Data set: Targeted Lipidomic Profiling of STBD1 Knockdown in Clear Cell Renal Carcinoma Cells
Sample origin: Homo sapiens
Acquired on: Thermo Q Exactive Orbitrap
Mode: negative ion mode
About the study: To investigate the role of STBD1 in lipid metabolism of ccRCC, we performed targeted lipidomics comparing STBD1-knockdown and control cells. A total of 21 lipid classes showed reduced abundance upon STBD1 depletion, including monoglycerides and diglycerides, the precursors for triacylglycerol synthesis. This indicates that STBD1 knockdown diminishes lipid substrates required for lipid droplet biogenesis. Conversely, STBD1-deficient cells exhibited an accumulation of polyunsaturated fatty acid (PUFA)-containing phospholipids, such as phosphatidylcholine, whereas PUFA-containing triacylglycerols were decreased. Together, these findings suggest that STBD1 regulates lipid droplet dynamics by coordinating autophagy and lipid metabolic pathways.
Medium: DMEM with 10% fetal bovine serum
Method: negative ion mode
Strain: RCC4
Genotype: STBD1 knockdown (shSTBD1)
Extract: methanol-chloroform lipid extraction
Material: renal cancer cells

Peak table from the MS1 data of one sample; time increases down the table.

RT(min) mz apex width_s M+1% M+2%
0.60 258.8954 3.1e4 14 - -
0.60 220.8219 3.0e4 21 - -
0.60 310.8419 2.9e4 21 - -
0.60 383.8918 2.5e4 21 - -
0.60 250.9815 2.0e4 8 - -
0.60 225.1130 1.7e4 11 - -
0.63 400.9387 6.1e4 14 - -
0.63 393.7949 5.3e4 19 - -
0.63 271.9087 4.5e4 21 - -
0.63 319.7710 3.0e4 13 - -
0.63 278.8748 2.2e4 17 - -
0.63 510.8684 2.0e4 10 - -
0.63 217.8441 1.9e4 21 - -
0.63 269.1761 1.6e4 34 - -
0.66 338.9456 6.3e4 19 - -
0.66 315.2542 2.0e4 40 - -
0.74 235.8197 1.5e5 5 - -
0.74 249.9701 5.4e4 12 - -
0.76 255.2330 5.8e4 11 - -
0.76 214.1445 4.1e4 12 - -
0.79 257.0757 1.2e5 8 - -
0.79 216.9340 9.2e4 8 - -
0.79 293.1511 7.6e4 5 - -
0.79 304.0975 7.4e4 5 - -
0.81 304.0029 1.6e5 5 - -
0.81 214.0329 1.4e5 5 - -
0.81 349.0242 1.4e5 5 - -
0.81 656.8852 1.3e5 5 - -
0.81 655.1244 9.6e4 5 - -
0.81 322.0133 9.4e4 5 - -
0.81 417.0118 8.5e4 5 - -
0.81 285.0312 8.5e4 6 - -
0.81 307.1123 7.8e4 8 - -
0.81 498.2278 7.8e4 5 - -
0.81 430.9250 4.0e4 6 - -
0.84 264.9345 1.7e5 8 - -
0.84 297.1346 1.6e5 6 - -
0.84 244.9678 1.3e5 6 - -
0.84 241.9735 7.2e4 6 - -
0.84 310.9243 6.8e4 15 - -
